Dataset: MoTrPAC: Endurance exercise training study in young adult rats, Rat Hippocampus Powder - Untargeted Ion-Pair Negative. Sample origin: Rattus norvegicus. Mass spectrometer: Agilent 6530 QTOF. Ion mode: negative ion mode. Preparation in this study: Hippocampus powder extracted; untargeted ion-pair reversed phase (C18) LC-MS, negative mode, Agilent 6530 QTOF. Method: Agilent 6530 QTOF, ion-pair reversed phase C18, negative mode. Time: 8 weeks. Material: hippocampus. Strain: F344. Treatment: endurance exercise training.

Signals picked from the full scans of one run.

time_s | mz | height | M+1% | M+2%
86 | 464.097 | 1.7e4 | 13 | -
86 | 605.116 | 1.6e4 | 18 | -
86 | 140.012 | 1.2e4 | - | -
86 | 323.078 | 9.8e3 | 11 | -
86 | 78.960 | 4.6e3 | - | -
86 | 647.163 | 4.6e3 | - | -
88 | 303.013 | 4.2e3 | - | -
89 | 929.200 | 6.3e3 | 20 | 10
89 | 788.182 | 6.1e3 | 28 | -
89 | 1050.153 | 4.5e3 | 34 | -
89 | 1070.219 | 4.4e3 | 29 | -
90 | 1028.172 | 6.0e3 | 31 | 16
90 | 768.116 | 4.8e3 | 25 | -
91 | 887.153 | 7.4e3 | 26 | 10
92 | 909.136 | 5.2e3 | 22 | -
93 | 704.088 | 5.0e3 | - | -
93 | 986.125 | 4.4e3 | 29 | -
93 | 1191.172 | 4.4e3 | 27 | 17
94 | 845.107 | 7.7e3 | 21 | 9
96 | 726.069 | 4.3e3 | - | -
97 | 444.032 | 5.8e3 | - | -
133 | 151.026 | 1.4e4 | - | -
141 | 436.243 | 4.5e3 | - | -
142 | 380.177 | 6.1e3 | - | -
143 | 374.157 | 2.0e4 | 21 | 6
143 | 396.139 | 1.0e4 | 23 | -
143 | 283.164 | 4.9e3 | - | -
143 | 549.216 | 4.5e3 | 36 | -
145 | 243.062 | 2.8e4 | 13 | -
146 | 487.132 | 2.9e4 | 24 | 5
147 | 116.929 | 1.2e4 | - | -
147 | 478.142 | 4.8e3 | - | -
210 | 980.016 | 1.5e5 | 23 | 4
210 | 1037.931 | 2.2e4 | 35 | 11
210 | 955.972 | 9.0e3 | 23 | 36
210 | 1079.940 | 6.4e3 | 37 | -
210 | 1051.946 | 5.7e3 | 37 | -
210 | 982.994 | 5.6e3 | - | -
218 | 366.999 | 4.9e3 | 27 | 11
220 | 115.921 | 6.5e3 | - | -
221 | 183.971 | 2.2e4 | - | -
221 | 215.961 | 1.0e4 | 16 | -
221 | 132.924 | 7.6e3 | - | -
222 | 246.973 | 4.1e3 | - | -
223 | 99.926 | 6.0e3 | - | -
224 | 146.046 | 5.7e4 | 6 | 2
224 | 227.961 | 4.2e3 | - | -
224 | 128.036 | 4.1e3 | - | -
225 | 102.056 | 1.0e4 | - | -
226 | 414.127 | 5.3e3 | - | -
227 | 201.982 | 5.6e3 | 19 | 7
228 | 331.046 | 7.5e3 | 16 | 5
229 | 245.972 | 1.9e4 | - | -
245 | 116.929 | 5.5e3 | - | -
257 | 143.977 | 6.8e3 | - | -
257 | 132.031 | 5.1e3 | - | -
258 | 115.921 | 1.3e4 | - | -
258 | 231.956 | 9.0e3 | 22 | -
258 | 99.926 | 5.0e3 | - | -
258 | 125.966 | 4.5e3 | - | -
259 | 132.924 | 8.1e3 | - | -
276 | 158.939 | 6.2e3 | - | -
281 | 116.929 | 5.4e3 | - | -
294 | 487.101 | 1.2e4 | - | -
295 | 547.121 | 1.5e4 | - | -
295 | 605.036 | 5.8e3 | - | -
315 | 445.053 | 1.4e4 | 17 | -
334 | 273.038 | 3.1e4 | 10 | 4
341 | 175.025 | 2.4e4 | 9 | -
342 | 440.107 | 3.2e4 | 19 | 4
342 | 533.186 | 1.2e4 | 25 | -
342 | 586.098 | 8.8e3 | - | -
342 | 587.104 | 5.9e3 | 22 | 13
342 | 326.111 | 5.6e3 | 15 | -
342 | 511.028 | 5.4e3 | 25 | 10
343 | 134.048 | 1.2e4 | 12 | -
343 | 1087.324 | 6.9e3 | 42 | 21
343 | 266.090 | 5.7e3 | 17 | -
343 | 173.010 | 5.7e3 | - | -
344 | 380.030 | 6.7e3 | 19 | 13
345 | 493.018 | 7.2e3 | 29 | -
353 | 617.205 | 1.9e4 | 29 | -
353 | 500.126 | 1.2e4 | 28 | 7
353 | 191.020 | 1.1e4 | 7 | -
353 | 518.137 | 4.8e3 | - | -
353 | 639.187 | 4.6e3 | - | -
353 | 209.030 | 4.6e3 | 13 | -
354 | 308.099 | 2.2e4 | 12 | 3
354 | 554.150 | 2.2e4 | 21 | -
354 | 245.043 | 1.3e4 | 11 | -
356 | 406.076 | 1.1e4 | - | -
357 | 582.068 | 9.0e3 | 16 | -
357 | 680.045 | 7.0e3 | 17 | -
357 | 560.140 | 5.8e3 | 29 | 6
358 | 194.947 | 6.2e4 | - | -
358 | 96.970 | 3.8e4 | - | -
358 | 292.924 | 3.5e4 | - | -
358 | 176.936 | 2.7e4 | - | -
358 | 390.901 | 2.0e4 | - | -
358 | 488.877 | 1.3e4 | - | -
358 | 78.960 | 1.3e4 | - | -
358 | 639.766 | 6.9e3 | - | -
358 | 586.854 | 6.9e3 | - | -
359 | 412.882 | 4.5e3 | - | -
361 | 624.802 | 4.7e3 | - | -
363 | 744.759 | 5.9e3 | - | -
363 | 630.818 | 4.9e3 | - | -
363 | 842.736 | 4.6e3 | - | -
364 | 532.841 | 4.2e3 | - | -
371 | 136.892 | 4.4e3 | - | -
374 | 134.895 | 1.0e4 | - | -
374 | 639.011 | 6.4e3 | 19 | -
375 | 519.052 | 3.4e4 | 12 | 6
375 | 801.064 | 1.0e4 | 23 | 10
375 | 1061.094 | 6.2e3 | 30 | 13
376 | 955.972 | 3.5e4 | 17 | 27
377 | 259.023 | 5.0e3 | 11 | 7
389 | 1010.027 | 1.1e4 | - | -
395 | 519.052 | 5.0e3 | 26 | -
400 | 259.023 | 5.5e3 | - | -
403 | 171.007 | 2.2e4 | 7 | -
403 | 431.036 | 1.3e4 | 13 | -
403 | 625.032 | 9.0e3 | 19 | 12
403 | 515.034 | 7.7e3 | - | -
403 | 797.045 | 5.3e3 | 21 | -
403 | 819.026 | 4.8e3 | 24 | -
403 | 991.040 | 4.8e3 | 34 | 15
403 | 552.983 | 4.5e3 | - | -
404 | 343.020 | 4.3e4 | 9 | 4
404 | 537.016 | 3.1e4 | 12 | 5
404 | 709.029 | 1.4e4 | 18 | 6
404 | 903.024 | 1.2e4 | 23 | 10
404 | 731.011 | 9.9e3 | 19 | 8
404 | 1097.020 | 5.2e3 | 27 | 20
404 | 462.979 | 4.8e3 | - | -
404 | 1091.002 | 4.2e3 | 96 | 32
404 | 724.997 | 4.1e3 | - | -
405 | 558.998 | 6.9e3 | 16 | -
405 | 828.987 | 5.2e3 | - | -
405 | 925.006 | 4.9e3 | 23 | -
406 | 365.002 | 1.0e4 | 9 | -
408 | 270.931 | 5.7e3 | - | -
409 | 672.085 | 2.9e4 | 27 | 12
409 | 1001.149 | 1.2e4 | 45 | 29
409 | 866.080 | 7.5e3 | 55 | -
409 | 844.099 | 6.6e3 | - | -
409 | 845.103 | 6.0e3 | - | -
409 | 522.055 | 5.6e3 | - | -
409 | 1173.163 | 5.2e3 | 88 | -
409 | 1023.132 | 4.6e3 | - | -
409 | 1099.127 | 4.5e3 | - | -
409 | 516.040 | 4.5e3 | - | -
409 | 792.043 | 4.3e3 | - | -
410 | 478.091 | 1.5e5 | 15 | 7
410 | 807.155 | 5.6e4 | 32 | 17
410 | 500.073 | 3.5e4 | 19 | 10
410 | 566.107 | 1.4e4 | 19 | 9
410 | 829.137 | 1.3e4 | 33 | -
410 | 1136.221 | 1.1e4 | 43 | 28
410 | 823.122 | 9.9e3 | 36 | 21
410 | 979.167 | 7.3e3 | - | -
410 | 598.048 | 5.8e3 | 25 | -
410 | 927.114 | 5.6e3 | - | -
410 | 1152.194 | 4.8e3 | - | -
410 | 981.173 | 4.6e3 | - | -
410 | 905.132 | 4.2e3 | 37 | -
411 | 958.191 | 1.8e4 | 40 | 27
411 | 657.124 | 9.4e3 | - | -
411 | 404.051 | 6.0e3 | 26 | -
411 | 1062.184 | 5.2e3 | 40 | -
412 | 306.077 | 6.4e5 | 14 | 5
412 | 613.161 | 3.3e5 | 26 | 14
412 | 964.207 | 1.9e4 | 38 | 24
412 | 733.118 | 1.2e4 | 26 | 20
412 | 976.164 | 9.5e3 | 42 | 73
412 | 1159.792 | 5.0e3 | 130 | -
413 | 635.142 | 2.0e5 | 27 | 14
413 | 272.089 | 1.3e4 | 18 | -
413 | 669.080 | 8.1e3 | 42 | 60
413 | 942.225 | 8.1e3 | 47 | 27
414 | 473.102 | 8.0e3 | 24 | -
414 | 498.103 | 7.2e3 | 21 | -
414 | 191.020 | 5.2e3 | - | -
415 | 651.109 | 1.6e4 | 28 | 14
415 | 980.172 | 9.8e3 | - | -
416 | 328.059 | 1.7e4 | 18 | -
416 | 476.075 | 9.7e3 | 21 | -
416 | 998.144 | 4.7e3 | - | -
417 | 440.051 | 2.2e4 | 16 | 8
417 | 418.069 | 1.3e4 | 20 | 10
417 | 763.099 | 1.1e4 | 23 | 17
417 | 607.133 | 7.9e3 | 22 | -
417 | 1076.198 | 7.3e3 | 57 | 29
417 | 747.133 | 4.8e3 | 36 | -
418 | 769.116 | 1.3e4 | 27 | 17
418 | 426.035 | 4.7e3 | - | -
419 | 881.110 | 7.0e3 | 33 | 28
419 | 867.092 | 4.8e3 | 32 | -
419 | 574.026 | 4.4e3 | 23 | -
420 | 536.095 | 2.7e4 | 17 | 12
420 | 865.159 | 4.3e3 | 36 | -
421 | 558.077 | 7.1e3 | 27 | -
422 | 229.012 | 6.2e3 | - | -
422 | 462.034 | 5.6e3 | 23 | -
429 | 796.075 | 1.2e4 | 27 | 8
429 | 969.183 | 6.8e3 | 55 | 21
429 | 1010.210 | 4.8e3 | 43 | 17
430 | 774.094 | 4.8e4 | 29 | 8
430 | 892.119 | 1.6e4 | 32 | 11
431 | 540.054 | 2.0e5 | 19 | 4
431 | 834.114 | 8.0e3 | 37 | 12
432 | 662.102 | 3.4e5 | 26 | 6
432 | 993.656 | 5.1e4 | 83 | -
432 | 760.077 | 4.0e4 | 26 | 11
432 | 932.633 | 4.9e3 | 83 | -
432 | 963.156 | 4.2e3 | 31 | -
433 | 684.083 | 2.0e4 | 26 | 7
433 | 1004.647 | 1.4e4 | 78 | -
433 | 762.026 | 8.1e3 | - | -
434 | 744.104 | 2.3e4 | 30 | 9
434 | 562.035 | 8.8e3 | - | -
434 | 644.038 | 6.3e3 | 26 | -
434 | 782.060 | 5.4e3 | 32 | 16
434 | 720.052 | 5.0e3 | 25 | 37
435 | 576.030 | 4.1e3 | - | -
437 | 985.153 | 3.6e4 | 38 | 13
437 | 725.097 | 9.1e3 | 32 | -
437 | 747.080 | 5.6e3 | 29 | -
438 | 1007.135 | 1.6e4 | 35 | 13
438 | 922.131 | 1.6e4 | 39 | 11
438 | 322.045 | 5.9e3 | - | -
439 | 944.113 | 7.2e3 | 28 | 12
439 | 645.097 | 5.2e3 | 27 | -
440 | 582.074 | 6.5e3 | 22 | -
459 | 146.966 | 1.0e4 | - | -
461 | 400.081 | 6.3e3 | 20 | -
461 | 482.083 | 4.3e3 | 21 | -
462 | 378.098 | 1.6e4 | 19 | 7
462 | 660.110 | 6.7e3 | 28 | 20
463 | 638.127 | 1.4e4 | 20 | 9
464 | 259.023 | 5.8e3 | - | -
465 | 519.052 | 8.0e3 | 24 | 9
465 | 548.096 | 6.5e3 | 23 | -
466 | 451.003 | 6.7e3 | 14 | -
467 | 429.020 | 9.0e3 | 12 | -
467 | 168.991 | 4.3e3 | - | -
468 | 338.990 | 6.6e3 | - | -
468 | 621.001 | 4.3e3 | 19 | -
468 | 530.970 | 4.3e3 | - | -
470 | 268.917 | 4.6e3 | 21 | -
471 | 685.007 | 4.7e3 | 19 | 15
472 | 493.027 | 4.6e4 | 16 | 5
472 | 323.029 | 2.1e4 | 11 | 4
472 | 583.059 | 1.8e4 | 21 | 7
472 | 515.009 | 1.2e4 | 17 | 9
472 | 345.011 | 4.7e3 | - | -
472 | 605.041 | 4.1e3 | 24 | -
473 | 647.065 | 1.2e5 | 22 | 6
473 | 669.046 | 1.5e4 | 21 | -
473 | 839.044 | 1.2e4 | 29 | 9
473 | 993.081 | 1.1e4 | 38 | -
473 | 861.026 | 6.4e3 | 28 | -
473 | 408.007 | 5.9e3 | 14 | -
473 | 1163.079 | 5.2e3 | 37 | -
473 | 1185.061 | 4.4e3 | 40 | 21
473 | 929.075 | 4.3e3 | 36 | 25
474 | 971.099 | 1.3e4 | 40 | 17
474 | 1015.065 | 5.5e3 | 35 | -
482 | 832.009 | 6.6e3 | - | -
486 | 832.067 | 7.0e3 | 40 | -
486 | 447.027 | 5.1e3 | 12 | -
488 | 146.966 | 9.2e3 | - | -
509 | 1086.150 | 5.0e3 | - | -
509 | 813.074 | 4.7e3 | - | -
509 | 1169.122 | 4.3e3 | - | -
510 | 716.104 | 2.2e4 | - | -
510 | 1062.666 | 8.9e3 | - | -
510 | 409.052 | 7.7e3 | - | -
511 | 1063.167 | 5.5e4 | 29 | 9
511 | 1055.201 | 6.1e3 | - | -
512 | 693.120 | 1.8e6 | 26 | 6
512 | 1040.184 | 7.8e5 | 43 | 12
512 | 346.056 | 1.8e5 | 14 | -
512 | 565.167 | 1.8e4 | 24 | 10
512 | 708.138 | 8.7e3 | - | -
512 | 59.959 | 8.3e3 | - | -
513 | 445.982 | 2.3e4 | 30 | 9
514 | 791.087 | 5.8e3 | 29 | -
515 | 1062.164 | 1.5e5 | - | -
515 | 715.101 | 8.6e4 | - | -
515 | 428.059 | 2.2e4 | 15 | -
515 | 737.083 | 7.9e3 | 30 | -
515 | 1073.154 | 7.0e3 | 75 | -
515 | 717.106 | 5.7e3 | - | -
516 | 444.029 | 5.3e3 | 22 | -
517 | 1084.145 | 3.9e4 | 40 | -
517 | 431.034 | 1.6e4 | - | -
517 | 1078.135 | 9.5e3 | 46 | 18
517 | 510.062 | 6.2e3 | - | -
518 | 450.041 | 4.5e3 | 19 | -
518 | 1100.117 | 4.2e3 | 53 | -
519 | 800.079 | 1.1e4 | 28 | -
519 | 1169.123 | 6.8e3 | 46 | 15
519 | 532.044 | 5.1e3 | - | -
523 | 146.966 | 9.4e3 | - | -
523 | 61.989 | 4.4e3 | - | -
540 | 958.207 | 1.6e4 | 37 | 24
540 | 655.109 | 1.5e4 | 32 | -
540 | 980.188 | 8.6e3 | 39 | 28
540 | 649.096 | 6.7e3 | 25 | -
540 | 940.197 | 6.3e3 | 39 | 19
540 | 1002.171 | 4.4e3 | - | -
541 | 634.130 | 2.1e4 | - | -
542 | 711.071 | 6.3e3 | 34 | 23
542 | 652.171 | 4.8e3 | 29 | 14
543 | 611.146 | 8.6e5 | 29 | 15
545 | 633.127 | 7.7e4 | - | -
545 | 635.127 | 1.1e4 | - | -
546 | 554.123 | 4.5e3 | 22 | 18
548 | 485.102 | 5.8e3 | 19 | -
549 | 146.966 | 7.7e3 | - | -
549 | 1038.021 | 4.5e3 | 27 | -
552 | 536.069 | 7.5e3 | 21 | -
552 | 822.180 | 6.8e3 | 31 | -
552 | 844.162 | 5.5e3 | 34 | -
556 | 846.158 | 9.3e3 | 31 | -
557 | 613.140 | 1.2e5 | 25 | 7
557 | 698.117 | 1.3e4 | 22 | -
557 | 635.123 | 7.5e3 | 24 | -
557 | 837.088 | 6.5e3 | 23 | 15
557 | 815.104 | 4.7e3 | - | -
558 | 626.052 | 1.0e4 | 22 | -
558 | 689.048 | 5.1e3 | - | -
559 | 604.070 | 9.2e4 | 21 | -
559 | 587.030 | 2.4e4 | 16 | 4
559 | 1192.107 | 1.2e4 | 41 | -
559 | 599.195 | 7.2e3 | 27 | -
559 | 1179.195 | 5.6e3 | 51 | 17
560 | 565.048 | 2.1e5 | 18 | 5
560 | 1170.123 | 1.9e4 | 37 | -
560 | 1153.084 | 1.3e4 | 40 | 13
560 | 1175.067 | 5.7e3 | 36 | 19
561 | 1131.102 | 2.8e4 | 41 | 15
561 | 1194.111 | 1.8e4 | 41 | 18
562 | 1172.129 | 4.9e4 | 42 | 14
562 | 784.060 | 1.0e4 | - | -
562 | 801.101 | 6.5e3 | 27 | -
562 | 706.000 | 5.3e3 | 37 | 15
563 | 606.075 | 4.6e5 | 21 | 5
563 | 762.078 | 1.6e4 | 31 | -
564 | 803.104 | 3.3e4 | 29 | 10
564 | 628.057 | 2.2e4 | 21 | 5
565 | 825.086 | 1.7e4 | 27 | 8
566 | 535.037 | 4.3e3 | - | -
570 | 562.084 | 9.2e3 | 29 | 8
571 | 371.071 | 7.2e4 | 16 | 3
571 | 568.101 | 5.1e4 | 20 | 6
571 | 787.112 | 2.1e4 | 36 | 8
571 | 590.082 | 1.9e4 | 24 | 7
571 | 765.130 | 1.8e4 | 27 | 8
571 | 809.094 | 1.2e4 | 23 | 8
571 | 785.104 | 1.1e4 | 28 | -
571 | 393.053 | 1.1e4 | 15 | -
571 | 781.098 | 7.3e3 | 32 | 11
571 | 584.069 | 6.9e3 | 23 | 8
571 | 1022.112 | 5.8e3 | - | -
572 | 588.075 | 2.2e4 | 25 | -
572 | 1006.123 | 1.1e4 | 30 | 12
572 | 807.087 | 6.4e3 | 40 | -
572 | 984.142 | 6.3e3 | 28 | -
573 | 174.041 | 2.9e4 | 9 | -
576 | 755.094 | 5.9e3 | 27 | 12
576 | 777.076 | 4.9e3 | 34 | -
578 | 558.064 | 1.4e5 | 19 | 6
578 | 1117.134 | 1.4e4 | 36 | 12
578 | 1139.117 | 1.4e4 | 40 | 17
578 | 580.046 | 1.3e4 | 22 | -
578 | 1161.098 | 8.1e3 | 38 | 19
578 | 643.042 | 7.8e3 | 29 | 13
579 | 525.020 | 5.4e3 | 17 | -
579 | 788.069 | 5.4e3 | 31 | -
580 | 1001.088 | 1.7e4 | 29 | 12
580 | 1045.052 | 5.1e3 | 50 | 10
581 | 1023.070 | 1.1e4 | 34 | 13
581 | 885.040 | 9.4e3 | 41 | 10
582 | 442.017 | 1.8e4 | 14 | -
582 | 907.023 | 7.7e3 | 38 | 10
584 | 402.996 | 4.5e3 | - | -
587 | 742.068 | 5.3e4 | 24 | 7
587 | 840.036 | 1.6e4 | 32 | 17
587 | 862.017 | 5.2e3 | 32 | -
587 | 764.052 | 4.3e3 | 31 | -
588 | 620.020 | 6.1e3 | 24 | -
589 | 784.066 | 1.6e4 | 21 | 11
589 | 762.085 | 1.3e4 | 24 | -
589 | 194.928 | 5.1e3 | - | -
590 | 686.099 | 2.2e4 | 23 | 7
590 | 1124.061 | 6.7e3 | 39 | -
590 | 1048.076 | 5.2e3 | 32 | -
590 | 96.961 | 4.8e3 | - | -
